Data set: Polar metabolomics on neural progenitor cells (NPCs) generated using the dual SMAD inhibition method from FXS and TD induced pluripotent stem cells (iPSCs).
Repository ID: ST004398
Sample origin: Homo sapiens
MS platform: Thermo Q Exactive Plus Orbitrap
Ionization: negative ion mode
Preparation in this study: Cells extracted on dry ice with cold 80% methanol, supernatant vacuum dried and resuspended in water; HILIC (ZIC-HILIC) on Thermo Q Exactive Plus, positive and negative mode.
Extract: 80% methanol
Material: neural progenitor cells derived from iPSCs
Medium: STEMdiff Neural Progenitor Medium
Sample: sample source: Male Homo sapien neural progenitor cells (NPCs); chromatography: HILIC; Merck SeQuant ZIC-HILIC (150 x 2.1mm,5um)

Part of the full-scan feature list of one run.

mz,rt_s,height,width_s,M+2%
212.094,412,7.0e5,48,-
174.078,412,6.9e5,33,-
156.056,412,6.9e5,24,-
205.072,412,6.8e5,10,-
185.046,412,6.4e5,7,-
203.093,412,6.4e5,41,-
204.088,412,6.4e5,38,-
211.073,412,6.3e5,20,-
158.071,412,6.2e5,34,-
200.057,412,6.2e5,40,-
230.104,412,6.1e5,6,-
169.051,412,6.0e5,18,-
177.041,412,6.0e5,18,-
118.003,412,5.9e5,7,-
115.014,412,5.7e5,9,-
158.035,412,5.7e5,18,-
143.035,412,5.6e5,7,-
241.084,412,5.6e5,6,-
176.046,412,5.4e5,24,-
203.057,412,5.4e5,14,-
199.073,412,5.4e5,33,-
243.100,412,5.3e5,21,-
142.040,412,5.3e5,18,-
199.062,412,5.2e5,18,-
229.084,412,5.0e5,8,-
239.105,412,4.9e5,8,-
182.046,412,4.9e5,10,-
226.073,412,4.6e5,8,-
115.029,412,4.5e5,10,-
97.003,412,4.5e5,7,-
255.100,412,4.5e5,18,-
218.068,412,4.4e5,33,-
217.073,412,4.4e5,10,-
240.089,412,4.3e5,4,-
188.093,412,4.3e5,20,-
170.046,412,4.3e5,16,-
180.077,412,4.3e5,18,-
190.061,412,4.3e5,9,-
242.105,412,4.2e5,8,-
212.057,412,4.2e5,18,-
223.073,412,4.2e5,8,-
172.051,412,4.1e5,18,-
230.068,412,4.0e5,6,-
144.019,412,3.9e5,7,-
215.093,412,3.9e5,23,-
189.041,412,3.8e5,40,-
253.085,412,3.8e5,15,-
187.073,412,3.7e5,30,-
244.084,412,3.7e5,6,-
153.030,412,3.6e5,33,-
117.045,412,3.6e5,16,-
218.104,412,3.5e5,33,-
252.100,412,3.5e5,4,-
94.040,412,3.4e5,23,-
213.078,412,3.4e5,43,-
95.060,412,3.4e5,73,-
257.116,412,3.3e5,6,-
251.105,412,3.3e5,4,-
123.030,412,3.3e5,26,-
100.003,412,3.2e5,21,-
215.068,412,3.2e5,7,-
201.089,412,3.1e5,47,-
266.116,412,3.1e5,4,-
269.116,412,3.0e5,8,-
207.088,412,3.0e5,34,-
267.100,412,2.9e5,6,-
217.084,412,2.9e5,7,-
149.082,412,2.9e5,10,-
180.041,412,2.9e5,7,-
259.095,412,2.9e5,4,-
108.032,412,2.9e5,24,-
178.073,412,2.9e5,7,-
79.029,412,2.8e5,24,-
126.030,412,2.8e5,35,-
182.056,412,2.7e5,24,-
192.077,412,2.7e5,18,-
174.041,412,2.7e5,13,-
282.111,412,2.6e5,4,-
268.096,412,2.6e5,4,-
197.057,412,2.6e5,13,-
106.043,412,2.6e5,10,-
216.052,412,2.6e5,24,-
264.100,412,2.5e5,8,-
222.078,412,2.5e5,4,-
187.098,412,2.4e5,48,-
234.099,412,2.4e5,4,-
249.089,412,2.3e5,4,-
139.014,412,2.2e5,26,-
273.111,412,2.2e5,4,-
179.093,412,2.2e5,13,-
250.085,412,2.1e5,4,-
207.052,412,2.1e5,18,-
258.100,412,2.1e5,8,-
127.014,412,2.1e5,26,-
271.095,412,2.1e5,5,-
201.041,412,2.0e5,7,-
254.105,412,2.0e5,4,-
294.111,412,2.0e5,9,-
221.068,412,2.0e5,7,-
169.097,412,2.0e5,90,-
167.045,412,2.0e5,6,-
129.029,412,2.0e5,23,-
156.041,412,2.0e5,6,-
199.098,412,1.9e5,54,-
239.069,412,1.9e5,31,-
285.111,412,1.8e5,9,-
103.998,412,1.8e5,98,-
238.085,412,1.8e5,9,-
248.079,412,1.7e5,9,-
257.079,412,1.7e5,6,-
119.048,412,1.7e5,7,-
228.053,412,1.7e5,4,-
281.116,412,1.7e5,7,-
296.127,412,1.6e5,9,-
233.104,412,1.6e5,6,-
270.111,412,1.6e5,9,-
195.052,412,1.6e5,6,-
241.121,412,1.6e5,7,-
280.096,412,1.6e5,7,-
256.084,412,1.6e5,31,-
265.085,412,1.5e5,4,-
308.013,412,1.5e5,19,-
238.073,412,1.5e5,21,-
269.080,412,1.5e5,6,-
227.094,412,1.4e5,7,-
235.084,412,1.3e5,7,-
271.132,412,1.3e5,4,-
308.127,412,1.3e5,6,-
260.115,412,1.3e5,6,-
276.101,412,1.3e5,6,-
251.069,412,1.3e5,4,-
174.954,413,1.6e5,51,-
170.996,415,7.7e5,21,-
154.946,415,6.2e5,67,-
173.957,415,2.6e5,67,-
143.070,415,1.5e5,11,-
213.089,417,1.0e6,6,-
117.019,417,8.8e5,6,-
110.023,417,4.9e5,83,-
176.082,417,4.4e5,60,-
224.094,417,3.2e5,7,-
124.014,417,3.0e5,6,-
220.084,417,2.7e5,6,-
197.083,417,2.7e5,24,-
162.959,417,2.7e5,30,-
106.048,417,2.7e5,16,-
231.100,417,2.4e5,6,-
108.044,417,2.3e5,63,-
74.992,417,2.2e5,41,-
240.100,417,2.1e5,4,-
96.044,417,2.0e5,63,-
214.109,417,2.0e5,11,-
186.041,417,1.9e5,4,-
149.071,417,1.9e5,4,-
226.110,417,1.9e5,6,-
195.067,417,1.8e5,6,-
231.089,417,1.8e5,7,-
129.045,417,1.7e5,4,-
224.058,417,1.7e5,4,-
188.046,417,1.6e5,6,-
166.025,417,1.5e5,6,-
256.095,417,1.5e5,7,-
156.041,417,1.5e5,11,-
135.970,417,1.4e5,29,-
221.104,417,1.4e5,28,-
219.052,417,1.4e5,6,-
253.121,417,1.4e5,28,-
160.087,417,1.4e5,6,-
170.072,417,1.3e5,16,-
259.005,419,2.1e5,9,-
102.055,419,2.1e5,103,-
142.050,420,1.3e5,19,-
348.087,421,2.7e5,9,-
164.038,422,1.5e5,7,-
222.098,422,1.5e5,11,-
80.964,423,5.6e5,120,-
206.030,423,1.9e5,20,-
100.998,425,3.2e5,4,-
73.028,425,2.3e5,108,-
117.020,426,6.3e5,9,-
90.970,426,2.0e5,87,-
188.082,426,1.6e5,16,-
134.054,426,1.6e5,7,-
112.003,426,1.6e5,7,-
154.025,426,1.5e5,7,-
93.027,426,1.4e5,6,-
361.008,427,6.9e5,15,-
113.023,427,6.7e5,16,-
223.073,427,3.3e5,4,-
190.062,427,3.0e5,7,-
119.035,427,2.6e5,7,-
197.058,427,2.4e5,7,-
146.046,427,2.3e5,6,-
282.034,427,2.3e5,14,-
234.100,427,2.3e5,5,-
160.070,427,2.2e5,7,-
197.083,427,2.0e5,16,-
123.038,427,1.9e5,6,-
135.023,427,1.8e5,13,-
195.067,427,1.8e5,7,-
226.084,427,1.7e5,5,-
243.063,427,1.7e5,13,-
244.120,427,1.7e5,7,-
188.046,427,1.6e5,7,-
171.030,427,1.6e5,7,-
206.103,427,1.5e5,14,-
163.070,427,1.5e5,7,-
190.081,427,1.4e5,6,-
179.093,427,1.3e5,13,-
254.116,427,1.3e5,4,-
119.048,427,1.2e5,6,-
366.109,428,5.7e5,11,-
438.985,428,1.3e5,17,-
239.004,429,6.3e5,15,-
290.089,429,4.5e5,12,-
238.007,429,2.0e5,11,-
360.011,429,1.6e5,17,-
185.111,429,1.5e5,27,-
103.039,429,1.5e5,24,-
327.057,429,4.6e5,11,-
315.094,429,2.6e5,11,-
322.083,430,8.4e5,9,-
334.992,430,3.5e5,16,-
153.016,430,2.8e5,13,-
91.021,430,2.3e5,114,-
316.097,430,1.8e5,10,-
383.114,430,1.3e5,13,-
279.053,432,1.6e5,9,-
144.019,433,3.0e5,9,-
186.041,433,2.5e5,7,-
215.057,433,2.2e5,13,-
174.041,433,2.2e5,9,-
181.051,433,2.1e5,9,-
131.043,433,2.1e5,19,-
186.067,433,2.0e5,7,-
92.013,433,1.9e5,6,-
171.030,433,1.7e5,7,-
167.020,433,1.4e5,6,-
252.089,433,1.3e5,4,-
262.095,433,1.3e5,6,-
151.050,435,5.0e5,83,-
132.039,435,2.7e5,9,-
215.093,435,2.4e5,7,-
146.046,435,2.2e5,7,-
135.038,435,1.7e5,9,-
121.003,435,1.7e5,9,-
151.070,435,1.5e5,16,-
163.050,435,1.3e5,6,-
107.060,435,1.3e5,9,-
174.030,436,1.5e5,7,-
72.008,436,1.4e5,14,-
149.071,436,1.4e5,9,-
211.001,437,1.0e6,10,-
80.915,437,9.4e5,6,-
178.072,437,1.9e5,13,-
267.025,437,1.5e5,7,-
192.088,437,1.5e5,19,-
84.044,437,1.4e5,6,-
255.822,437,1.4e5,4,-
142.050,437,1.3e5,10,-
260.980,439,2.1e5,9,-
272.944,439,4.5e5,7,-
195.810,440,5.0e5,13,-
270.946,440,4.8e5,6,-
170.832,440,3.9e5,11,-
252.884,440,3.4e5,7,-
169.833,440,3.3e5,13,-
168.835,440,3.3e5,10,-
199.804,440,3.1e5,13,-
258.982,440,2.5e5,10,-
164.835,440,2.3e5,9,-
76.987,440,2.0e5,10,-
189.003,440,1.9e5,9,-
332.860,440,1.8e5,7,-
218.033,440,1.6e5,7,-
254.882,441,3.3e5,9,-
360.961,441,1.2e5,9,-
303.002,442,4.6e5,7,33
190.035,442,2.1e5,63,-
83.012,442,2.0e5,33,-
192.988,442,1.8e5,6,-
305.045,442,3.1e5,10,-
324.099,442,1.8e5,7,-
279.053,442,1.3e5,7,-
78.917,443,1.1e6,13,-
239.003,443,7.5e5,8,-
325.095,443,7.2e5,7,-
260.998,443,6.7e5,5,-
262.996,443,5.6e5,6,-
134.864,443,2.2e5,11,-
171.831,443,1.6e5,9,-
174.012,443,1.5e5,9,-
293.027,443,2.9e5,6,-
371.137,445,5.4e5,10,-
167.836,445,3.1e5,10,-
316.981,445,3.1e5,6,-
238.007,445,2.6e5,6,-
163.024,445,2.0e5,11,-
370.140,445,1.5e5,10,-
209.934,446,1.1e6,21,-
362.027,446,6.3e5,9,-
138.874,446,5.1e5,10,-
136.876,446,4.9e5,10,-
211.931,446,3.6e5,21,-
372.141,446,3.6e5,9,-
289.070,446,3.5e5,9,-
474.114,446,2.6e5,7,-
221.049,446,2.0e5,6,-
266.039,446,1.8e5,10,-
110.925,446,1.8e5,14,-
343.004,446,1.7e5,9,-
328.115,446,1.7e5,10,-
165.836,446,1.4e5,6,-
418.113,446,8.1e5,11,37
475.111,446,5.3e5,7,-
287.912,446,4.6e5,19,-
270.798,446,3.5e5,16,-
483.096,446,1.6e5,9,-
94.003,447,1.1e6,7,-
104.024,447,5.7e5,6,-
152.883,447,5.6e5,20,-
76.003,447,5.2e5,6,-
206.072,447,4.5e5,14,-
84.019,447,4.0e5,6,-
441.000,447,3.8e5,9,-
141.029,447,3.8e5,20,-
168.041,447,3.7e5,20,-
109.003,447,3.6e5,6,-
370.012,447,3.5e5,7,-
97.003,447,3.3e5,10,-
388.023,447,2.9e5,7,-
136.014,447,2.4e5,9,-
201.088,447,2.4e5,9,-
221.067,447,1.9e5,17,-
466.997,447,1.6e5,7,-
291.067,447,1.5e5,9,-
482.100,447,1.4e5,7,-
112.922,447,1.3e5,10,-
371.009,448,7.6e5,9,7
267.035,448,6.7e5,10,-
445.158,448,5.3e5,9,-
268.801,448,3.8e5,17,-
448.986,448,2.8e5,10,-
249.024,448,2.7e5,11,-
266.804,448,2.2e5,17,-
293.032,448,1.8e5,9,-
137.035,449,1.0e6,43,-
152.045,449,8.7e5,23,-
140.045,449,6.5e5,20,-
389.019,449,5.5e5,9,9
193.072,449,4.5e5,11,-
135.066,449,4.1e5,6,-
172.027,449,3.2e5,17,-
219.051,449,3.1e5,17,-
156.040,449,2.9e5,13,-
406.902,449,2.7e5,10,-
199.073,449,2.6e5,11,-
110.898,449,2.6e5,17,-
119.035,449,2.5e5,20,-
145.061,449,2.2e5,9,-
208.845,449,1.9e5,9,-
295.050,449,1.9e5,14,-
474.983,449,1.3e5,9,-
150.886,450,4.9e5,19,-
232.084,450,4.4e5,3,-
142.040,450,4.2e5,11,-
196.063,450,3.8e5,10,-
190.892,450,3.0e5,10,-
246.100,450,2.9e5,6,-
187.073,450,2.8e5,10,-
269.116,450,2.7e5,14,-
192.889,450,2.5e5,9,-
212.057,450,2.4e5,10,-
220.084,450,2.4e5,11,-
259.095,450,2.1e5,14,-
229.073,450,2.1e5,6,-
271.095,450,2.0e5,13,-
258.100,450,2.0e5,14,-
240.100,450,1.9e5,7,-
229.049,450,1.7e5,17,-
254.105,450,1.6e5,7,-
233.068,450,1.4e5,10,-
70.945,450,1.3e5,6,-
320.092,451,7.1e5,9,-
440.872,451,2.9e5,13,36
434.893,451,1.7e5,13,48
257.080,451,1.4e5,14,-
336.899,452,1.1e6,13,15
311.912,452,9.2e5,15,-
246.057,452,6.8e5,17,-
257.925,452,6.6e5,14,-
134.882,452,6.2e5,13,-
174.946,452,4.7e5,14,-
253.942,452,4.0e5,10,-
259.921,452,3.4e5,14,-
248.054,452,3.3e5,14,-
335.902,452,3.1e5,13,-
269.014,452,2.9e5,11,-
234.921,452,2.7e5,17,-
311.042,452,2.6e5,10,-
